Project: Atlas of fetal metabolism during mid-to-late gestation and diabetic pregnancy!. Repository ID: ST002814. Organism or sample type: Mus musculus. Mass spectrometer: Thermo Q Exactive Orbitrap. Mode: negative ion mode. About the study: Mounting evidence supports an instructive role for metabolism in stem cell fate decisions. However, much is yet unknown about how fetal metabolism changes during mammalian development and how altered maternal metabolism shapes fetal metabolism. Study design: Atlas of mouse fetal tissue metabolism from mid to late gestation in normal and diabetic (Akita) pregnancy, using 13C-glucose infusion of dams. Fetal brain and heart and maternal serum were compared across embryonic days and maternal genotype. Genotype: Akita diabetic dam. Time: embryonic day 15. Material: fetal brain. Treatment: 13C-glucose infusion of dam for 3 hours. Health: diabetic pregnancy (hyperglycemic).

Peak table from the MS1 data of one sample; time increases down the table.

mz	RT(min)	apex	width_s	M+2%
244.0977	3.53	1.8e4	45	-
164.0002	3.58	1.7e5	35	-
408.1116	3.58	1.0e5	23	-
256.0917	3.58	3.6e4	41	-
184.9522	3.58	2.2e4	19	-
400.1345	3.58	1.3e4	16	-
379.0125	3.64	2.0e5	23	-
161.0070	3.64	1.9e5	35	-
182.9335	3.64	9.0e4	45	-
144.0644	3.64	7.3e4	48	-
110.9737	3.64	6.6e4	26	-
210.9840	3.64	5.1e4	29	-
218.1340	3.64	4.7e4	23	-
407.1075	3.64	3.4e4	26	-
137.0354	3.64	3.1e4	26	-
184.9300	3.64	2.8e4	41	-
174.0537	3.64	2.7e4	23	-
430.0932	3.64	2.6e4	23	-
165.0537	3.64	2.4e4	57	-
370.9521	3.64	2.2e4	29	-
197.9557	3.64	1.8e4	86	-
328.1044	3.64	1.7e4	26	-
274.0545	3.64	1.5e4	23	-
422.0705	3.64	1.4e4	20	-
165.9859	3.64	1.3e4	29	-
133.0589	3.64	1.2e4	19	-
377.1028	3.69	1.1e5	38	-
142.0488	3.69	1.1e5	51	-
165.9915	3.69	8.3e4	32	-
166.0086	3.69	6.4e4	35	-
181.0249	3.69	6.0e4	42	-
166.0101	3.69	5.9e4	29	-
193.0799	3.69	5.8e4	48	-
167.0151	3.69	5.8e4	13	-
400.0885	3.69	4.7e4	42	-
166.0460	3.69	3.7e4	16	-
301.0701	3.69	3.3e4	23	-
489.0983	3.69	3.0e4	20	-
182.9729	3.69	2.9e4	19	-
306.0243	3.69	2.6e4	35	-
